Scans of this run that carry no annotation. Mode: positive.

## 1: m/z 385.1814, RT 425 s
109.1011 | 7
123.0416 | 43
137.0572 | 27
179.0658 | 10
181.0836 | 10
197.0784 | 19
200.9992 | 6
237.1108 | 21
258.8840 | 8
311.1476 | 15
348.2876 | 73
349.2910 | 44
385.1805 | 100

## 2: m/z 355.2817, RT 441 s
95.0155 | 6
123.0419 | 9
267.1212 | 8
355.2820 | 100

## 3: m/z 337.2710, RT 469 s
64.9778 | 33
66.9982 | 4
123.0424 | 6
125.0207 | 5
135.0179 | 5
186.0189 | 6
193.0834 | 10
196.1040 | 6
235.1312 | 7
279.1226 | 10
279.1559 | 11
294.0953 | 5
337.2713 | 100

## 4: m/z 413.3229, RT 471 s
56.0836 | 3
71.0467 | 3
98.9871 | 3
123.0417 | 12
209.0790 | 7
223.0947 | 5
283.1153 | 5
331.7730 | 4
413.3231 | 100

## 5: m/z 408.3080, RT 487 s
81.0186 | 100
94.0263 | 35
95.0343 | 3
108.0420 | 8
122.0576 | 6
123.0413 | 4
136.0732 | 11
150.0885 | 12
164.1046 | 9
178.1203 | 13
192.1358 | 8
206.1518 | 8
220.1680 | 3
221.1746 | 15
236.1620 | 6
237.1098 | 4
248.1613 | 9
250.1777 | 58
251.1805 | 6
266.1728 | 18
267.1758 | 6
362.3040 | 3

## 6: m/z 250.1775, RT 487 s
71.8927 | 1
81.0188 | 1
88.8780 | 1
94.0260 | 1
115.0263 | 1
165.8463 | 1
193.0834 | 21
205.0815 | 1
209.0781 | 1
250.1777 | 100

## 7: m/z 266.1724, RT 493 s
123.0415 | 5
179.0671 | 4
179.1032 | 5
188.0388 | 3
193.0834 | 4
209.0787 | 15
210.9955 | 3
220.1667 | 6
266.1724 | 100

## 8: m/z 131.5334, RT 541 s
62.9295 | 100
85.0651 | 2
86.0964 | 3
87.0041 | 15
88.0043 | 39
89.0020 | 12
91.0542 | 4
97.0095 | 26
97.0646 | 4
98.0071 | 5
103.9555 | 7
113.9637 | 3
115.9642 | 8
121.9661 | 84

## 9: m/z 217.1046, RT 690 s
64.9105 | 6
89.9735 | 8
217.1043 | 100

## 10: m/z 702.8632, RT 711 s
90.9767 | 48
158.9642 | 50
226.9516 | 100
227.9548 | 3
294.9390 | 6
362.9262 | 19
392.4444 | 2
430.9128 | 4

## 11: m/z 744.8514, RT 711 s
64.9778 | 52
90.9769 | 6
158.9648 | 3
200.9522 | 100
208.7800 | 3
226.9516 | 6
271.1190 | 3
336.9272 | 26
404.9145 | 6

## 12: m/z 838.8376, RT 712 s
77.9911 | 5
90.9765 | 47
158.9637 | 60
226.9517 | 100
307.9420 | 7
362.9268 | 23
379.8175 | 9
452.1408 | 10
475.7619 | 7
769.3960 | 7

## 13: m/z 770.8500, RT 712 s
73.9005 | 6
85.0059 | 7
90.9766 | 40
92.9706 | 7
117.9078 | 8
158.9631 | 38
218.7872 | 8
226.9518 | 100
280.0710 | 8
339.1799 | 8
362.9261 | 20

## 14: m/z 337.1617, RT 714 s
51.9890 | 5
64.9778 | 100
88.9600 | 5
90.9768 | 10
123.0415 | 7
132.0227 | 5
134.9644 | 5
200.9520 | 10
209.0783 | 7
213.1143 | 12
221.1159 | 10
235.1299 | 10
249.1452 | 6
279.1212 | 17
279.1537 | 8
325.2683 | 5
337.1626 | 84

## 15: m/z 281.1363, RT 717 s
64.9778 | 47
90.1245 | 5
123.0419 | 9
125.0212 | 13
179.1046 | 11
209.0798 | 12
223.0947 | 45
276.8549 | 10
281.1357 | 100

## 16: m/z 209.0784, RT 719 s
64.9779 | 3
69.9345 | 3
84.9598 | 55
88.9531 | 4
102.9700 | 11
115.9634 | 4
117.9595 | 100
135.9702 | 49
140.9751 | 5
149.0598 | 11
167.9863 | 9
185.9962 | 14
186.9473 | 12
186.9643 | 7
188.9432 | 5
204.9576 | 60
209.0790 | 34

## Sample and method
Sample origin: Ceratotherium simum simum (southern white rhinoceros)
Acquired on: Q Exactive
Sex: female
Material: feces
Method: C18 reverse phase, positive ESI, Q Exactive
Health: healthy
Latitude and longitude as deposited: 32.88 N, 117.23 W
Extract: methanol-water (1:1)
Setting: zoo
Study: SD Zoo - Rhino fecal samples 2019
Repository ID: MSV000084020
